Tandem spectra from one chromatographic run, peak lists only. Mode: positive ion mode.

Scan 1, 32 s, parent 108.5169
87.0042	100
96.0096	73
86.0076	17
105.0133	17
88.0220	17
95.0130	15
94.1027	7
82.0689	7
89.9608	6

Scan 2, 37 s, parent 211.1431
211.1464	100
116.0699	12
171.0140	12
188.0728	11
114.0901	11
138.1289	9
154.9426	9
116.9624	8
151.9362	7
86.0942	7
125.9889	7
167.0104	6

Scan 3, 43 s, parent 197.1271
197.1298	100
120.0843	16
143.0508	13
99.0612	10
150.0061	9
154.0316	8
125.0008	7
167.0823	7
124.1058	6
169.1306	4

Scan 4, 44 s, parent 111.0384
96.0085	100
88.0222	57
87.0028	54
97.0280	25
79.0153	19
105.0095	14
100.0136	11
99.0111	10
82.0639	8
85.0733	8
90.0062	7
106.0147	7
97.0091	5

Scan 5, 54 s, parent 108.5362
87.0039	100
96.0087	89
86.0028	12
95.0079	11
98.9946	5

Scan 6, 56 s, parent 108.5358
96.0074	100
95.0109	52
77.9970	34

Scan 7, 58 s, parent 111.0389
96.0091	100
87.0030	68
88.0223	62
79.0183	49
97.0283	45
77.9990	34
99.0116	29
105.0145	20
108.0168	14
78.9993	11
95.9850	11
109.1193	7

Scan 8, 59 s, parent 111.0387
87.0039	100
96.0094	93
88.0229	30
99.0129	28
77.9944	17
88.0022	11
86.9354	10
82.9939	10
79.0157	9
89.0071	8
97.0282	8
87.0958	8
111.0408	7
97.0075	6

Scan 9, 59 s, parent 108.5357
96.0086	100
87.0042	27
105.0122	15
88.0216	10

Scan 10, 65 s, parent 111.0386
87.0026	100
88.0225	47
96.0087	31
97.0266	26
79.0154	18
105.0139	18
99.0099	9
77.9993	8
98.9502	5
96.1064	3

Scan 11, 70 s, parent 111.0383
96.0087	100
87.0035	90
88.0231	79
79.0159	18
88.0002	14
97.0144	12
97.0280	9
82.0669	7

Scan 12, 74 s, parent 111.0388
88.0217	100
87.0033	91
96.0092	60
79.0174	37
97.0261	35
105.0136	24
99.0120	12
100.0240	8
106.0133	7
97.0099	6
77.9989	5
108.0188	5
108.9582	4

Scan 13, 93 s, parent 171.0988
171.0977	100
84.9607	28
147.9676	13
126.0874	12
98.0975	10
111.9693	10
88.9820	9
130.0212	9
146.9590	7
118.9521	6
120.0218	6

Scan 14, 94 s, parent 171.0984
171.0979	100
88.0727	12
88.9527	11
149.9394	11
150.0197	11
147.9438	9
90.9046	9
128.0346	9
131.9313	9
135.0840	8
166.0019	7
129.9766	7
125.9895	6
136.9917	6

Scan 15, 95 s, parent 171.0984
171.0979	100
84.9586	10
147.9632	7
115.9998	6
150.0150	5
148.0200	5
125.0948	4
152.9904	4
98.0654	3
131.9984	3

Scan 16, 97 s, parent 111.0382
96.0071	100
87.0038	73
88.0238	65
99.0120	52
79.0158	33
97.0280	24
105.0160	19
88.0802	12
87.9468	11
77.9997	10
97.0071	10
106.0024	8
97.9299	7
98.0152	6

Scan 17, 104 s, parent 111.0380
87.0036	100
96.0090	59
97.0283	37
88.0223	30
99.0122	21
106.0130	7
87.1126	6
96.1351	6
105.0118	5
108.0163	4
99.0714	4
99.9484	3
99.0975	3

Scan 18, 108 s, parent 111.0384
96.0080	100
87.0046	63
88.0217	42
99.0129	23
100.0314	17
90.9478	11
96.1226	7

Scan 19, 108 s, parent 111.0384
88.0225	100
96.0079	89
87.0035	48
97.0271	24
79.0167	17
99.0132	15
85.0003	6
105.0138	5

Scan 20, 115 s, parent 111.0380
96.0091	100
87.0035	61
88.0233	58
79.0195	21
97.0240	13
99.0108	11
97.0088	10
105.0114	7
77.9998	6
101.0303	4
97.1111	3

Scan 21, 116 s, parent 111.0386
96.0086	100
87.0039	74
97.0283	70
88.0220	51
99.0137	22
79.0158	16
106.0166	12
96.9991	10
105.0113	7
98.0699	7

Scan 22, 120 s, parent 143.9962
84.9590	100
111.0389	91
88.0231	48
97.0150	32
85.0299	27
99.0375	27
122.0231	26
102.0312	25
118.0375	23
120.0372	22
106.9454	19
134.0089	17

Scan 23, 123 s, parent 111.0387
96.0089	100
87.0027	55
79.0196	33
88.0233	31
99.0116	18
100.0323	9
77.9995	7
97.0279	7
90.0088	6
108.0137	6
92.9000	5
97.0007	4

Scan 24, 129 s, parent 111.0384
87.0040	100
96.0063	37
77.9994	29
90.0170	17
79.0191	15
99.9525	14
97.0252	13
100.9425	11
87.9997	9
97.1356	5

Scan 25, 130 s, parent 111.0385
87.0033	100
97.0273	59
79.0168	54
88.0211	41
96.0086	39
87.1045	16
99.0128	14
108.9545	11
100.0311	10

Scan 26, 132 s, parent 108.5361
87.0038	100
96.0079	36
95.0090	14
105.0137	13
86.0012	10

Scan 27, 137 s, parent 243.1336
197.1270	100
132.0999	62
84.0413	57
243.1362	55
86.0927	37
129.0636	33
229.1715	16
176.1062	14
86.9734	12
196.0819	12
201.0793	12
200.9874	12
204.9250	12
225.0601	12

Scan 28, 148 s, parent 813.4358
528.3008	100
813.4407	91
597.3281	60
244.1283	46
211.1450	45
183.1477	44
760.4204	29
159.0743	29
312.1971	29
216.1206	25
529.3046	23
217.1183	22
319.1700	20
496.2776	18

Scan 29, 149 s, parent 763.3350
763.3326	100
212.0549	23
428.1822	18
244.1645	16
184.0597	12
226.1567	11
345.1032	9
217.1334	8
699.3231	6
429.2027	6
276.0501	6
154.0972	5
277.0608	5
404.1501	5

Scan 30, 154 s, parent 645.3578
447.2222	100
448.2233	18
120.0781	17
217.1335	12
645.3489	11
203.1005	7
136.0801	6
171.1362	5
246.0641	4
199.1402	4
253.1189	4
126.0525	4
185.0748	4
229.1564	4

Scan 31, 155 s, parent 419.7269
230.1131	100
337.2233	39
365.2188	35
217.1336	29
155.0814	18
213.0865	16
399.2014	14
245.1280	13
231.1152	10
252.1333	10
133.0591	8
183.1474	8
120.0806	8
338.2260	7

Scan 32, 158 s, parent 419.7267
230.1129	100
155.0800	36
337.2212	29
365.2149	20
183.1505	17
120.0803	15
245.1299	15
213.0883	13
252.1352	12
217.1324	12
86.0979	9
399.2011	9
231.1151	8
231.0960	8

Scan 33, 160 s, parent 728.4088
728.4078	100
229.1537	18
725.4089	7
365.2157	7
437.2316	6
726.3812	5
455.2358	5
183.1519	5
221.1038	5
480.2825	5
428.2206	4
155.0814	4
438.2268	4
724.4033	4

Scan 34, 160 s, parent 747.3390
747.3404	100
244.1659	13
232.0609	9
147.1130	6
226.1529	3
428.2140	3
130.0843	3
217.1326	2
649.3339	2
357.1048	2
745.4020	2
245.1684	2
603.3244	2
260.0602	2

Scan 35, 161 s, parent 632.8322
244.1288	100
230.1125	92
609.3353	40
245.1306	32
147.0777	31
155.0806	31
183.1475	25
365.2177	23
629.3571	23
385.2345	23
217.1286	22
610.3513	20
180.0990	19
384.2338	18

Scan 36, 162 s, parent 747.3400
747.3404	100
744.4053	19
428.2022	18
245.1133	14
745.3824	13
427.2583	11
217.0840	11
707.2968	11
217.1346	10
356.0861	10
584.2899	10
743.4047	10
244.1572	10
199.1082	9

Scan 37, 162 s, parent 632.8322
244.1317	100
230.1145	55
147.0744	40
245.1264	40
155.0824	34
229.1503	33
630.3617	31
629.3527	29
609.3408	26
360.1927	25
631.2891	22
365.2162	20
129.1003	18
430.7023	16

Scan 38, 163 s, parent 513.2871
245.1136	100
171.1487	28
120.0798	16
455.2630	13
199.1445	11
217.1328	9
195.1096	7
342.1817	7
126.0555	7
246.1150	7
148.0605	5
227.1046	4
229.1535	4
292.1646	4

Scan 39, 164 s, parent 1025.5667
1025.5642	100
827.4271	35
583.3220	28
455.2650	27
342.1822	21
427.2716	18
245.1288	17
217.1335	15
472.2923	14
120.0789	14
781.4662	14
828.4319	11
486.2726	10
584.3238	10

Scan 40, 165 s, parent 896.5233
896.5225	100
698.3853	44
455.2623	18
699.3868	15
217.1316	15
342.1806	13
583.3231	13
245.1262	12
781.4577	10
120.0793	8
427.2745	7
358.2096	6
195.1145	6
555.3282	6

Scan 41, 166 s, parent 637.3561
427.2556	100
428.2556	13
308.1976	11
183.1482	9
405.2136	7
330.2017	6
98.0597	6
229.1481	5
429.2636	4
211.1515	4
167.1275	4
183.1098	4
412.6980	4
215.1325	3

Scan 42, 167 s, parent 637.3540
427.2539	100
428.2489	18
211.1434	16
229.1522	14
326.2067	14
183.1471	10
230.1131	9
308.1583	6
429.2577	6
138.0869	6
98.0581	5
213.1221	5
398.2338	5
126.0553	5

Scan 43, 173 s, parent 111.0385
96.0078	100
87.0039	90
88.0236	68
97.0281	49
77.9963	29
79.0165	21
105.0136	12
75.0142	10
99.0125	9
107.0232	7
98.0290	7

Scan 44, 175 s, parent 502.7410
502.7395	100
120.0826	19
429.2115	19
169.1349	13
493.7220	13
473.7300	12
239.0701	11
283.1657	10
252.0485	9
293.1560	9
294.1593	9
429.7221	9
492.1927	9
223.1071	9

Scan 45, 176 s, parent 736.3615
736.3594	100
457.7257	10
536.2775	9
169.1312	8
727.3542	8
430.7410	7
307.1082	7
429.1780	7
120.0819	6
244.1228	6
370.1392	6
458.2427	5
529.2627	5
729.3732	5

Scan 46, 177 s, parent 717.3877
245.1148	100
508.2735	46
583.3219	38
607.3404	37
409.2102	30
169.1312	21
310.1336	21
509.2761	16
480.2796	15
197.1288	15
381.2109	14
584.3273	9
246.1167	9
120.0811	9

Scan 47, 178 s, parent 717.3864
245.1124	100
508.2755	54
409.2059	47
244.1221	32
607.3345	30
229.1502	23
583.3416	22
310.1382	20
126.0564	19
246.1198	19
455.2590	19
509.2589	18
170.1343	17
425.1909	16

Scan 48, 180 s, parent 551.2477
551.2479	100
533.2408	22
323.0970	12
305.0847	10
251.1345	9
531.0099	9
153.0674	7
283.1028	7
533.2975	7
115.9561	7
439.1679	7
86.0902	7
433.0578	7
485.2614	7

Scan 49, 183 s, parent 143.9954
88.0218	100
97.0290	97
84.9618	30
111.0403	21
109.0383	15
79.0146	14
102.9719	12
85.0369	9

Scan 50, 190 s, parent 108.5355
96.0093	100
87.0024	30
86.0065	22
95.0098	19
106.0383	16
90.9508	14
78.0003	12

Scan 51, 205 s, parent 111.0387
87.0015	100
88.0226	85
96.0102	33
97.0268	24
105.0126	21
91.0286	16
99.0130	16
109.0183	14
87.0980	13
111.0415	10
90.9443	5

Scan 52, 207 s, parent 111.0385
96.0090	100
87.0055	59
88.0214	39
97.0267	39
105.0129	24
100.0299	19
79.0171	18
96.0600	12
82.0642	11
99.0166	11
108.0195	11
77.9998	10
100.0109	8
90.9445	6

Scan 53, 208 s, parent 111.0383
87.0038	100
96.0110	65
88.0219	40
99.0142	26
105.0142	24
79.0180	23
81.0167	18
97.0276	11
88.9512	10
102.9267	7
99.9466	5

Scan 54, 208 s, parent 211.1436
211.1407	100
125.9800	19
205.0128	12
87.0793	10
144.0028	10
162.0095	10
159.0097	9
186.9707	8
193.0957	8
86.0955	7
108.9110	7
149.0590	7
154.0731	6
206.0230	6

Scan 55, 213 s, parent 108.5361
87.0033	100
96.0083	65
95.0113	31
86.0165	12
105.0136	12
99.0153	12
77.9961	8

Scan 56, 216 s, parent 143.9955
97.0285	100
88.0224	84
111.0383	40
79.0194	32
100.0364	27
84.9596	25
102.0357	13
109.0371	12
89.9149	8
97.1335	7
120.0382	7
102.9828	6
99.0551	6
99.8874	6

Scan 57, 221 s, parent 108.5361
96.0093	100
87.0044	49
87.0320	24
99.0407	9

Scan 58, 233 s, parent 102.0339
88.0228	100
97.0274	47
79.0162	14
89.0225	4
90.0584	3
97.1315	2

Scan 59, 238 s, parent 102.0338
88.0229	100
97.0276	63
79.0169	49
84.9568	11
88.1097	8
80.0132	5

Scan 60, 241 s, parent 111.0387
96.0094	100
87.0030	77
88.0221	77
97.0271	52
99.0107	20
109.0361	12
77.0166	11
82.9948	11
86.0197	10
92.8685	8
105.0133	7
81.1069	5
98.0054	4
81.0410	4

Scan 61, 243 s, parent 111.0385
96.0083	100
87.0034	93
88.0223	79
97.0262	46
79.0155	13
99.0137	13
90.0079	9
79.0036	8
98.0306	8
109.0366	8
80.9807	6
77.9979	6
76.1092	4
100.9443	4

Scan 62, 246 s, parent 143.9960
88.0225	100
111.0377	44
97.0273	43
79.0180	25
100.0314	22
102.0316	5
84.9571	5
122.0186	4
104.0314	3
82.0187	3
109.0316	3
125.0213	3
111.1200	3
89.0238	3

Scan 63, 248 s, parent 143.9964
88.0218	100
79.0179	50
97.0281	35
100.0336	18
84.9607	15
122.0186	9
82.0236	8
99.0247	8
86.0462	7
120.0322	7
135.0138	5
111.0396	5
85.0392	5
121.9690	5

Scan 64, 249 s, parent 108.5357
96.0096	100
87.0034	52
97.0878	23
88.9544	22
95.0080	19
95.9952	19
100.9491	16
90.9008	12

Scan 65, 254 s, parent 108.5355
86.0047	100
96.0075	91
77.9971	78
86.9992	47
105.0110	41
98.9568	24
96.0932	14

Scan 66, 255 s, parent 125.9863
84.9590	100
88.0239	12
102.9616	11
112.9652	6

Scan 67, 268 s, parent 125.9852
84.9595	100
102.9730	14

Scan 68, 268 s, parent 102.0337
88.0231	100
97.0283	65
79.0182	29
78.9963	6
84.9592	5

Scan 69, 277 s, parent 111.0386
87.0043	100
97.0285	49
88.0230	35
96.0110	21
97.0101	13
79.0213	13
106.0141	10
90.0055	8
95.9886	7
95.9665	6
99.0145	6
96.0753	5

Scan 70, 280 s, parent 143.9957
88.0231	100
79.0172	28
111.0376	15
97.0313	11
84.9576	5
80.0150	4
102.0327	4
101.9851	3
118.0624	3
120.0266	3
113.0360	3
100.0266	3
99.8645	2
122.0160	2

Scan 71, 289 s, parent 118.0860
118.0858	100
88.0233	13

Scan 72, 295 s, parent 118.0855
118.0850	100
113.9586	5

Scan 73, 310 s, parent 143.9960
88.0224	100
97.0260	60
79.0174	53
111.0402	20
120.9790	16
109.0375	12
84.9608	12
102.9692	12
130.0355	8
104.0061	8
100.0283	7
121.9635	6
143.9943	6
101.9526	6

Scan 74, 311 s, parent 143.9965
88.0230	100
79.0169	41
91.0275	33
97.0266	31
109.0417	17
84.9568	15
89.0194	13
100.0301	11
88.0637	10
101.0736	9
124.0300	9
111.0418	9
121.9627	9
101.9516	8

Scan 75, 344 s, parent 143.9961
88.0236	100
79.0173	43
100.0310	34
97.0269	33
111.0391	30
91.0273	12
102.9743	10
81.9194	8
113.0403	7
90.0181	7
89.0289	7
103.0467	6
120.0418	5
122.0162	5

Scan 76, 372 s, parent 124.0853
124.0876	100
79.0106	11
84.0493	10
91.0265	10
109.0340	10
88.0214	9
100.0277	9
99.0208	8

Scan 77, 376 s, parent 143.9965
88.0217	100
97.0275	72
100.0328	49
111.0372	48
79.0189	46
109.0334	22
98.0474	13
82.0231	12
98.0890	11
102.0143	11
132.9433	11
121.9605	10
102.0700	9
115.9596	8

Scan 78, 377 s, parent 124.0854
124.0858	100
84.9576	11
98.0280	8
83.0600	6
84.0634	6
88.0202	6
110.0353	6

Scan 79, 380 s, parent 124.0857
124.0860	100
84.9579	14
97.0277	10
102.0449	10
88.0242	8
84.0436	5

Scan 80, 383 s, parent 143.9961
88.0234	100
97.0275	65
111.0386	49
104.0434	17
100.0312	13
121.9638	13
79.0193	12
89.0286	11
102.0255	11
120.9829	8
85.0432	7
88.1078	6

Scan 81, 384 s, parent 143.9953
88.0230	100
79.0172	40
100.0286	24
97.0275	15
111.0356	14
102.0293	11
111.1401	10
104.0445	9
119.0229	8
121.9656	8

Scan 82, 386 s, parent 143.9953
88.0234	100
97.0281	42
79.0183	41
111.0380	29
102.0284	11
102.0627	10
115.9629	10
84.9596	9
121.9619	8
127.0177	8
112.1495	7
102.9712	5

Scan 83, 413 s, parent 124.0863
124.0870	100
124.0393	19
123.0574	12
123.0898	11
123.0734	6

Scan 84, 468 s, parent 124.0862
124.0863	100
83.0626	3

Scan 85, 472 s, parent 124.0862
124.0859	100
83.0585	8

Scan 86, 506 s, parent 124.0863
124.0867	100
123.0918	14
123.0551	3
124.0362	3

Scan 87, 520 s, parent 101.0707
101.0703	100
100.0775	15
100.0501	7
100.1116	7

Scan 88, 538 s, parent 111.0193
87.0923	100
100.0112	91
87.0078	74

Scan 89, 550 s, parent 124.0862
124.0861	100
83.0632	5

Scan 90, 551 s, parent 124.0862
124.0866	100
123.0833	12
124.1690	4

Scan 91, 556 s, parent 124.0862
124.0862	100
83.0580	5

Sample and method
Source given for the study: Homo sapiens
MS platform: maXis
Strain: Prevotella disiens DNF00882
Material: culture supernatant
Medium: tryptic soy broth
Extract: SPE, 100% methanol elution
Method: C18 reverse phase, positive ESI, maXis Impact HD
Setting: anaerobic
Project: HMP cultures full set
Repository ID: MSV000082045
